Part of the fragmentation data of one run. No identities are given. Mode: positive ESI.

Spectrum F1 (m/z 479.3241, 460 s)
[[81.077,7],[109.106,8],[135.119,6],[157.073,6],[165.093,31],[187.035,11],[215.186,6],[306.279,7],[327.195,24],[328.199,11],[395.259,100],[396.263,32]]

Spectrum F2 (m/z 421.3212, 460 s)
[[93.072,4],[95.088,4],[105.075,5],[107.088,4],[109.106,11],[119.090,6],[121.105,5],[133.105,8],[135.119,6],[137.097,5],[145.101,9],[147.119,10],[149.099,6],[149.136,4],[159.120,10],[165.094,100],[166.097,11],[173.136,4],[175.147,4],[177.095,13],[187.153,6],[189.134,4],[189.165,5],[201.164,11],[203.181,3],[205.124,29],[219.140,6],[231.139,4],[243.217,4]]

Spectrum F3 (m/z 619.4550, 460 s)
[[117.094,14],[131.072,57],[133.100,12],[165.089,12],[331.957,28],[393.973,31],[395.258,14],[415.974,16],[441.343,12],[455.985,24],[475.992,14],[477.990,41],[478.987,13],[479.315,20],[480.314,13],[540.008,100],[541.014,13],[558.017,21],[602.016,13],[617.400,18]]

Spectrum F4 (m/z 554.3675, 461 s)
[[89.065,58],[101.075,40],[133.090,88],[145.089,98],[175.134,54],[177.114,60],[255.159,56],[313.272,88],[331.180,41],[447.258,38],[517.294,51],[525.356,100],[525.858,66]]

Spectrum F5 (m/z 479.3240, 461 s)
[[133.089,13],[165.091,26],[175.114,7],[187.038,11],[191.110,8],[231.143,7],[306.283,9],[327.195,100],[328.196,22],[395.256,60],[396.260,18],[461.302,19],[462.309,10]]

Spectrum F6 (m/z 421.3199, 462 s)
[[81.076,4],[93.077,4],[95.089,5],[107.089,7],[109.105,6],[119.088,6],[133.105,9],[145.106,12],[147.120,12],[149.134,5],[159.120,12],[161.136,10],[165.094,100],[166.098,7],[175.151,6],[177.092,12],[201.167,11],[203.183,5],[205.125,12],[421.314,10]]

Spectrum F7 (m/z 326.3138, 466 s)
[[62.066,15],[67.060,6],[69.074,12],[70.077,3],[79.059,11],[81.074,20],[83.090,21],[91.058,5],[93.073,22],[95.089,28],[96.092,3],[97.068,4],[97.106,14],[105.047,3],[107.090,15],[109.104,15],[111.084,4],[111.119,3],[121.104,28],[122.108,4],[123.117,4],[135.120,22],[137.135,4],[139.113,4],[149.136,14],[151.152,3],[153.127,3],[163.152,3],[165.166,4],[186.227,7],[247.245,6],[265.253,7],[308.297,100],[309.282,54],[310.284,12],[326.310,25]]

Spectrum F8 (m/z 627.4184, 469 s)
[[83.090,28],[87.048,41],[99.084,44],[103.041,29],[108.090,42],[115.080,27],[117.095,100],[157.126,41],[175.133,83],[233.173,38],[447.293,35],[477.266,46],[593.351,51],[598.406,63],[598.909,27],[624.038,71],[625.418,43]]

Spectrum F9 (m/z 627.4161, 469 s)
[[81.035,46],[87.047,48],[103.040,89],[108.088,56],[117.094,85],[121.106,61],[131.073,52],[157.127,83],[175.137,86],[361.183,52],[419.231,83],[487.316,51],[535.315,52],[591.399,58],[593.351,100],[598.402,76],[598.900,100],[624.033,79],[625.339,46],[625.384,59]]

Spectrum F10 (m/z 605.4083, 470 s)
[[81.074,4],[87.049,7],[99.085,8],[103.042,8],[117.094,14],[135.123,4],[137.113,4],[157.127,9],[165.094,100],[166.098,5],[175.135,13],[265.048,6],[431.385,8],[433.242,7],[447.302,5],[491.290,8],[549.325,4],[569.381,4],[576.391,7],[602.373,5],[603.395,8]]

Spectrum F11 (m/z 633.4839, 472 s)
[[131.073,3],[319.224,9],[337.236,100],[338.240,19],[339.242,3],[630.452,3],[631.451,5]]

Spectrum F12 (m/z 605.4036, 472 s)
[[99.084,62],[117.096,74],[165.094,62],[233.176,76],[279.236,67],[459.252,70],[471.340,65],[602.378,63],[603.324,62],[603.391,100]]

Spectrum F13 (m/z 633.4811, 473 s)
[[103.080,7],[117.096,6],[131.073,15],[319.223,12],[337.236,100],[338.240,24],[353.234,8],[598.402,9],[598.896,5],[630.405,5],[631.455,16]]

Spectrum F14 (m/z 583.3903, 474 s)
[[117.096,87],[145.090,76],[175.136,41],[339.290,60],[430.278,43],[447.260,61],[554.375,100],[554.876,53],[555.871,43]]

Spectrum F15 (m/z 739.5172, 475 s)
[[86.101,66],[87.104,3],[103.057,2],[116.074,45],[117.078,3],[117.095,5],[120.084,60],[121.086,4],[233.168,26],[234.172,4],[261.162,18],[262.167,6],[263.101,3],[263.141,100],[264.145,16],[336.290,5],[337.295,2],[346.277,21],[347.281,5],[364.286,14],[365.292,5],[376.223,5],[431.364,3],[459.360,97],[460.364,35],[461.367,4],[477.370,17],[478.372,6],[596.442,3],[624.437,5],[625.445,3],[737.488,30],[737.989,21]]

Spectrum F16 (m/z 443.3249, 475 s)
[[79.059,3],[81.074,4],[95.090,3],[109.103,4],[123.085,4],[123.122,7],[145.103,3],[147.123,4],[149.136,7],[151.079,100],[151.114,4],[152.081,10],[159.122,4],[165.094,13],[177.093,7],[189.097,4],[191.109,46],[192.114,9],[205.124,28],[206.128,6],[215.182,4],[217.126,5]]

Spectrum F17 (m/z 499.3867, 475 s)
[[347.163,21],[496.307,37],[497.322,100],[497.358,62]]

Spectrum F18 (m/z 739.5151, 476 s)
[[86.101,26],[87.051,4],[89.063,2],[99.086,3],[108.090,3],[115.077,4],[116.075,22],[117.095,6],[120.084,30],[175.136,5],[177.116,3],[233.170,14],[261.162,6],[262.166,2],[263.141,44],[264.146,10],[336.290,2],[342.228,2],[346.276,6],[347.277,3],[364.283,9],[365.285,3],[376.223,3],[459.360,46],[460.363,13],[477.365,7],[624.428,3],[736.468,3],[737.488,98],[737.989,100]]

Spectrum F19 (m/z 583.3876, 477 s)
[[145.091,63],[175.138,34],[307.083,27],[339.292,100],[421.208,43],[554.376,81]]

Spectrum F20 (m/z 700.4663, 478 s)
[[99.084,58],[108.093,38],[115.079,51],[117.093,100],[137.109,31],[157.126,45],[175.134,86],[184.077,89],[186.125,28],[306.282,29],[507.285,31],[623.366,44]]

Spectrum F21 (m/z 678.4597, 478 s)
[[87.048,30],[108.087,21],[117.094,100],[157.125,37],[175.136,99],[233.182,23],[371.243,21],[579.332,27],[649.439,21],[675.422,43]]

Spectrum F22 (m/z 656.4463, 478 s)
[[87.047,37],[103.042,32],[115.081,39],[117.095,87],[131.074,38],[137.112,71],[157.126,74],[175.136,100],[233.172,44],[291.231,26],[361.185,26],[371.242,27],[651.400,34]]

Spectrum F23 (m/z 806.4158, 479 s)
[[117.095,51],[151.115,34],[157.124,26],[175.135,40],[244.135,37],[291.217,26],[352.108,31],[384.173,27],[447.296,25],[505.336,23],[796.989,100],[797.487,69],[797.985,62],[802.995,29],[803.526,55],[804.028,45],[804.505,39]]

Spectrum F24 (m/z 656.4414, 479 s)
[[87.047,76],[99.085,53],[103.044,36],[108.088,25],[115.076,28],[117.093,100],[137.110,39],[157.106,27],[157.126,53],[175.136,72],[233.179,59],[255.156,37],[313.201,35],[361.181,24],[389.253,30],[419.227,44],[447.293,23],[477.275,24],[535.309,22],[627.414,39],[627.917,45],[628.933,23],[651.399,32]]

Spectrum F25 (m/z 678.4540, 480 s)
[[87.047,35],[99.082,28],[103.041,38],[108.090,53],[117.095,100],[133.091,32],[157.126,76],[175.136,96],[233.175,32],[371.243,30],[405.210,34],[447.292,23],[521.296,37],[637.374,35],[675.443,53]]

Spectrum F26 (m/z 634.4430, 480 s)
[[87.048,89],[99.084,29],[103.043,63],[108.089,100],[115.081,56],[117.094,92],[157.125,59],[175.135,92],[337.236,62],[353.234,40],[354.233,36],[433.240,38],[605.406,58],[605.899,27],[631.414,46],[631.450,62],[632.455,32]]

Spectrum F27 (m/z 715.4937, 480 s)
[[87.050,27],[115.078,27],[117.094,100],[157.109,28],[175.136,52],[180.091,28],[306.283,73],[307.278,32],[308.303,40],[389.252,27],[435.252,25],[479.292,24],[678.439,39]]

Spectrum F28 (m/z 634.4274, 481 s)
[[59.053,21],[79.068,18],[87.048,24],[99.084,85],[103.043,39],[108.090,47],[117.092,100],[137.108,18],[157.127,40],[175.136,32],[195.152,20],[223.134,20],[233.175,24],[353.222,23],[389.257,40],[433.241,37],[491.286,29],[549.336,27],[605.405,33],[605.909,18],[631.060,19],[631.452,72],[632.451,35]]

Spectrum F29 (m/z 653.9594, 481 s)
[[87.042,38],[99.082,38],[103.043,50],[108.090,100],[117.093,84],[175.133,84],[233.176,50],[361.187,44],[389.256,90],[419.230,54],[535.308,44],[593.349,75],[650.434,95],[650.921,39],[651.398,45]]

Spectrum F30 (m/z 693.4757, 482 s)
[[87.048,53],[117.095,43],[131.073,59],[175.137,62],[233.180,38],[282.280,32],[389.241,30],[656.428,100],[656.925,42],[657.435,31],[690.425,62],[691.461,58]]

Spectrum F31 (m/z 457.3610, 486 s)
[[135.119,12],[162.023,9],[165.092,100],[166.097,18],[205.127,10]]

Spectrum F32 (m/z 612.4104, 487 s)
[[87.049,31],[117.095,40],[157.126,22],[175.134,48],[279.234,68],[389.249,31],[447.259,47],[484.360,22],[505.301,31],[583.391,45],[583.888,36],[609.339,100],[610.339,48]]

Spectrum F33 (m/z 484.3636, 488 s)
[[165.094,3],[187.077,4],[321.278,100],[322.280,24],[481.363,13],[482.364,11]]

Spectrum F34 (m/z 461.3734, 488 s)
[[95.088,5],[109.104,4],[121.102,3],[123.119,3],[135.084,3],[135.121,3],[137.099,5],[137.137,2],[149.098,12],[151.076,3],[163.114,10],[164.087,4],[165.094,100],[166.097,9],[175.117,3],[177.093,14],[178.095,2],[179.111,2],[187.117,2],[189.093,2],[189.130,3],[191.109,11],[203.110,3],[203.149,2],[205.125,18],[219.136,2],[223.066,2],[231.141,4],[413.347,2],[425.347,2],[441.343,3],[443.358,5],[444.358,6],[458.358,4],[459.358,2]]

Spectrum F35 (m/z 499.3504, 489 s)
[[321.287,20],[481.330,61],[482.336,19],[483.335,21],[496.316,19],[497.282,95],[497.333,73],[497.358,100]]

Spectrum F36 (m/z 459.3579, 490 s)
[[95.091,12],[107.089,7],[123.121,12],[133.104,6],[135.120,6],[149.102,12],[149.135,7],[163.114,14],[165.094,100],[166.099,14],[177.096,12],[189.133,6],[189.167,6],[191.107,14],[205.125,15],[231.141,5],[457.350,68]]

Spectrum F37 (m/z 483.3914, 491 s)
[[321.275,54],[322.285,10],[399.323,18],[480.312,22],[481.289,16],[481.367,100]]

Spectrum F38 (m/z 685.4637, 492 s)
[[79.070,27],[81.076,25],[87.050,62],[99.083,28],[103.044,38],[108.089,33],[115.078,26],[117.093,98],[137.111,36],[157.126,38],[175.137,100],[184.077,32],[186.128,34],[233.173,87],[295.227,34],[361.191,28],[371.247,27],[389.251,41],[419.230,55],[448.297,26],[593.352,35],[603.403,26],[651.391,39],[656.444,52],[683.471,36]]

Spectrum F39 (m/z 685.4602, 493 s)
[[87.049,56],[99.086,27],[103.043,31],[108.090,57],[115.078,62],[117.095,94],[131.075,30],[147.069,26],[157.108,26],[157.125,37],[163.101,23],[175.135,100],[205.114,24],[226.041,27],[233.171,26],[314.208,24],[361.186,26],[374.118,29],[389.251,51],[419.222,48],[447.299,24],[477.257,31],[535.315,33],[536.318,23],[545.366,28],[593.347,47],[651.395,48],[656.445,57],[682.477,23]]

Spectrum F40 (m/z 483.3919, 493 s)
[[187.038,16],[321.278,100],[322.281,29],[453.376,14],[480.306,12],[481.297,23],[481.366,61]]

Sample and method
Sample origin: Mus musculus
Instrument: impact
Study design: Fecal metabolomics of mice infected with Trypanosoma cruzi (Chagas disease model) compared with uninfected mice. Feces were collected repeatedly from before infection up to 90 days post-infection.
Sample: extract: 50% methanol; method: LC-MS C18 positive ESI, maXis Impact; health: healthy; infection phase: pre; material: feces; latitude and longitude as deposited: 32.84 N, 117.26 W; time: day 0 post-infection; treatment: uninfected control
Tags: Chagas, fecal, Trypanosoma cruzi
